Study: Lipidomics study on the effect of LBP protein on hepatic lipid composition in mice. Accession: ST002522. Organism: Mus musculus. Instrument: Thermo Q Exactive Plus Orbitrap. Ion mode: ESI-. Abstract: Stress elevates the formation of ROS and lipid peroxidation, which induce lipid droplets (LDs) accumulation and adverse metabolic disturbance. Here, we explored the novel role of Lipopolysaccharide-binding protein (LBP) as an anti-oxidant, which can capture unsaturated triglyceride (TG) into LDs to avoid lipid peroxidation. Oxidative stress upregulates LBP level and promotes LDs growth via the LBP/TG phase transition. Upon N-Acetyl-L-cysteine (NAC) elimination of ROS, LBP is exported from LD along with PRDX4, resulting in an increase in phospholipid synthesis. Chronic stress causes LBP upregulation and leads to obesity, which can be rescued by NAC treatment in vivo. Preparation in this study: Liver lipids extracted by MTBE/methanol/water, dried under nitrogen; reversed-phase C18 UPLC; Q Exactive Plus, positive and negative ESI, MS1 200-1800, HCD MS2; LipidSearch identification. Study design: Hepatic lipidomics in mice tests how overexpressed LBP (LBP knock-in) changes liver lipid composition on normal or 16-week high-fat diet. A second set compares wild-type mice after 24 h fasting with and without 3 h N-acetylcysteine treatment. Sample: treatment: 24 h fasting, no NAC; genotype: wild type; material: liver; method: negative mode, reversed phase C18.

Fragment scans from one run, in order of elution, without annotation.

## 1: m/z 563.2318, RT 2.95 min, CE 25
strong (>30%): 563.233
medium (5-30%): 78.958 204.923 260.950 278.959 503.188 545.221
weak (<5%): 155.951 179.891 196.894 197.253 205.931 218.914 222.934 261.959 283.263 301.234 440.226

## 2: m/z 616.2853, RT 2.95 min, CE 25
strong (>30%): 283.264 480.310
medium (5-30%): 196.038 548.297

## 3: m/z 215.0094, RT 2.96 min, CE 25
strong (>30%): 215.009
weak (<5%): 214.961 214.970 215.048 215.059 215.127

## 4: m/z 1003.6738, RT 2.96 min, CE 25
strong (>30%): 283.264 480.309
medium (5-30%): 196.038

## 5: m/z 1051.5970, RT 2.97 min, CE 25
strong (>30%): 283.264 480.310
medium (5-30%): 548.301 983.617 1015.537
weak (<5%): 196.037 480.390

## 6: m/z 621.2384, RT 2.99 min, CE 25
strong (>30%): 529.227
medium (5-30%): 280.976 308.971 457.203 473.201 499.216 501.196 575.233 593.245

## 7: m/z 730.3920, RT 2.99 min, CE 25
strong (>30%): 99.925 115.920 403.158 427.158
medium (5-30%): 116.928 253.018 385.147 409.147 417.138 423.128
weak (<5%): 292.039

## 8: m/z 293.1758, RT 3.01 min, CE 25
strong (>30%): 221.154 236.105 293.178
medium (5-30%): 193.160 220.146
weak (<5%): 249.185

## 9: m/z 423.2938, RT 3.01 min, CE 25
strong (>30%): 423.294
weak (<5%): 77.000 118.899 183.197 255.233 301.227 330.016

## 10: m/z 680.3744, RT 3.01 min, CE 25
strong (>30%): 227.242 353.142 403.157 427.154 566.270
medium (5-30%): 99.925 115.920 204.070 227.264 234.737 292.919 301.209

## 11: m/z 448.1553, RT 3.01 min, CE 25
strong (>30%): 99.925 115.920 144.922 403.159
medium (5-30%): 100.933 116.928 157.062 301.233 404.176
weak (<5%): 140.135 236.134

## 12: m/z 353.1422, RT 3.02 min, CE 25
strong (>30%): 353.143
medium (5-30%): 88.039 99.925 115.920 116.928
weak (<5%): 89.043 100.933 309.152 323.133 341.142

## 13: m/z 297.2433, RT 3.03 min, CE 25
strong (>30%): 297.243
medium (5-30%): 251.238

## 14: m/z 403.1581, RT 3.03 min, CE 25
strong (>30%): 99.925 115.920 116.927 403.158
medium (5-30%): 100.933 253.017 292.041 385.148 399.126
weak (<5%): 235.007 266.026 359.169

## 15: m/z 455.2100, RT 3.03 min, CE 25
strong (>30%): 115.920 116.928 172.954
medium (5-30%): 99.925 100.932 117.935 118.935 154.943
weak (<5%): 100.925 301.226 381.174

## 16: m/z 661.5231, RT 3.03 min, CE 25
strong (>30%): 281.249 661.523

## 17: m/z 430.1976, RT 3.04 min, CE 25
strong (>30%): 115.920 116.920
medium (5-30%): 100.933 172.954 173.955 382.176 430.199
weak (<5%): 99.925

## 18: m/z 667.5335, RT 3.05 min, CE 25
strong (>30%): 255.233 667.534

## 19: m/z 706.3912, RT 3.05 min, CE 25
strong (>30%): 403.158
medium (5-30%): 99.925 115.920 116.928 253.017 385.148 399.127 417.138

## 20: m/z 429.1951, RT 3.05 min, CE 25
strong (>30%): 115.920
medium (5-30%): 100.932 116.928 172.954 429.197
weak (<5%): 99.925

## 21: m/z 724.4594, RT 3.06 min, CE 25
strong (>30%): 724.459
medium (5-30%): 99.925 157.967 255.233 414.208 480.310 651.431
weak (<5%): 115.919 116.928 211.978 283.264 355.159 358.182 384.196 396.197 412.191 438.209 468.217

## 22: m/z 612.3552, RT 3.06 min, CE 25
strong (>30%): 283.265 480.309 612.352
medium (5-30%): 152.995 196.037 268.059 301.229 327.233 522.319 552.314 566.268

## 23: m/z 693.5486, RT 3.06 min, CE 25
strong (>30%): 281.248
medium (5-30%): 255.233 693.549
weak (<5%): 282.252

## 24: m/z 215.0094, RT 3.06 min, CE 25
strong (>30%): 215.009
weak (<5%): 214.960 215.048 215.058 215.128

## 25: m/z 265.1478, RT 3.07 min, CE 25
strong (>30%): 265.148
medium (5-30%): 96.959

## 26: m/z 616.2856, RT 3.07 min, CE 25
strong (>30%): 283.264 480.309 548.287
medium (5-30%): 196.037
weak (<5%): 502.279

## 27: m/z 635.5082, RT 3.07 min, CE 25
strong (>30%): 635.508
medium (5-30%): 255.233
weak (<5%): 158.872 256.237 281.248 379.266

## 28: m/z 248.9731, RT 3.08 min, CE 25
strong (>30%): 248.973
weak (<5%): 112.985

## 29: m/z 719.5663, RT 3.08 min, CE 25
strong (>30%): 281.248
medium (5-30%): 282.252 719.567

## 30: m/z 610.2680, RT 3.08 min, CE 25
strong (>30%): 298.001 564.262
medium (5-30%): 196.038 279.990 403.193 518.253
weak (<5%): 223.964 447.183

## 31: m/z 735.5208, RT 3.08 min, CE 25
strong (>30%): 255.233 667.534
weak (<5%): 256.236

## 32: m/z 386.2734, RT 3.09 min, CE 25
strong (>30%): 148.043 386.276
medium (5-30%): 294.280 338.270
weak (<5%): 280.264 342.286

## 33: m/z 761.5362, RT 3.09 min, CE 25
strong (>30%): 281.248 693.549
medium (5-30%): 255.233
weak (<5%): 282.251 761.537

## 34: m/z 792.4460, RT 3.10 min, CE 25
strong (>30%): 724.459
medium (5-30%): 99.925 255.233 651.429

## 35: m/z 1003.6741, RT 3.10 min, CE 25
strong (>30%): 283.264 480.310
medium (5-30%): 196.038 412.193
weak (<5%): 303.233 413.195

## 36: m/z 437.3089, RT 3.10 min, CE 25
strong (>30%): 437.310
medium (5-30%): 152.995
weak (<5%): 244.921 255.233 301.208 301.249 393.225

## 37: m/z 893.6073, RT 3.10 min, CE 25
strong (>30%): 283.264 480.309
medium (5-30%): 196.038 301.209

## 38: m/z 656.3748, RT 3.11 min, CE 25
strong (>30%): 353.143 403.158
medium (5-30%): 99.925 112.985 115.920 116.928 196.038 255.232 327.233 544.243
weak (<5%): 178.981 417.140 588.230

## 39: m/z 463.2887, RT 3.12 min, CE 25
strong (>30%): 463.288
weak (<5%): 96.959 160.892 174.955 281.249

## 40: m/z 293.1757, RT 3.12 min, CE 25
strong (>30%): 221.154 236.105 293.178
medium (5-30%): 193.159 220.146

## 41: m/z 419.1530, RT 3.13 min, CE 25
strong (>30%): 115.920 116.927 283.264 401.143 419.154
medium (5-30%): 99.925 100.932 152.994 269.260 279.234 301.205 301.243 383.130 387.161 391.219 415.117
weak (<5%): 110.942

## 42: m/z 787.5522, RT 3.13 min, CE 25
strong (>30%): 281.248
medium (5-30%): 719.565 787.562
weak (<5%): 255.234 282.253

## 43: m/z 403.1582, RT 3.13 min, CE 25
strong (>30%): 99.925 115.920 116.928 403.158
medium (5-30%): 100.933 235.007 253.017 266.024 292.040 385.147 399.126
weak (<5%): 233.999 252.009

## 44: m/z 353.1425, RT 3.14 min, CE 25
strong (>30%): 353.143
medium (5-30%): 99.925 115.920 116.928
weak (<5%): 88.039 100.933 309.152 341.142

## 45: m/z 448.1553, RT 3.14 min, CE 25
strong (>30%): 99.925 115.920 144.923 403.159
medium (5-30%): 100.933 116.928 118.899 358.172 360.188 404.179 417.136
weak (<5%): 161.894 239.923

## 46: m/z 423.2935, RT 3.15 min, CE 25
strong (>30%): 423.294
medium (5-30%): 118.899
weak (<5%): 95.921 119.899 159.088 255.234 301.207 301.241 314.188 387.158

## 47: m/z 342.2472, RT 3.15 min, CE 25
strong (>30%): 301.968 312.254 333.094 342.252

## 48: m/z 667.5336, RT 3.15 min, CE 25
strong (>30%): 255.233 667.534
weak (<5%): 256.236

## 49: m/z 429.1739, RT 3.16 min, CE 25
strong (>30%): 99.925 115.920 116.927 429.173
medium (5-30%): 100.932 172.954 425.142
weak (<5%): 294.057

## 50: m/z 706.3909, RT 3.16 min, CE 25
strong (>30%): 403.158
medium (5-30%): 99.925 115.920 116.927 385.147 399.127 417.137
weak (<5%): 253.018

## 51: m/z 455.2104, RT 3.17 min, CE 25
strong (>30%): 115.920 116.927 172.954
medium (5-30%): 99.924 100.932 117.935
weak (<5%): 301.236 397.166

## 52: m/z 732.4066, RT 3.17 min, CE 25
strong (>30%): 99.925 115.920 116.927 403.158 429.174
medium (5-30%): 301.225 399.125 417.136 425.142 443.153
weak (<5%): 253.018 294.058 385.148

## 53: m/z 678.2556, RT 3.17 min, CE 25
strong (>30%): 564.262
medium (5-30%): 174.955 236.948 298.001 304.936 325.996 413.223 632.249
weak (<5%): 196.037 279.990 365.987

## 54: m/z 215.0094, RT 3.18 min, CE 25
strong (>30%): 215.009
weak (<5%): 214.961 214.970 215.048 215.059 215.128

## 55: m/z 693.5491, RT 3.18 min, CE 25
strong (>30%): 255.233 281.248 693.549
weak (<5%): 282.252

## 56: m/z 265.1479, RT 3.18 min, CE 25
strong (>30%): 265.148
medium (5-30%): 96.959

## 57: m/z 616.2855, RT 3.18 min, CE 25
strong (>30%): 283.264 480.309 548.288
medium (5-30%): 196.037 301.229
weak (<5%): 227.189

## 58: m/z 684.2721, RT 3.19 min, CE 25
strong (>30%): 283.264 480.310
medium (5-30%): 112.985 301.222 380.160 548.293
weak (<5%): 196.037 381.164

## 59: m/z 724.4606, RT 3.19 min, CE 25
strong (>30%): 724.460
medium (5-30%): 99.925 157.966 255.232 412.193 651.433
weak (<5%): 110.941 112.985 144.899 174.955 229.258 301.228 358.183 396.198 414.208 438.213 462.445 480.309

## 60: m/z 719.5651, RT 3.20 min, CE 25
strong (>30%): 281.248
medium (5-30%): 719.565
weak (<5%): 282.252
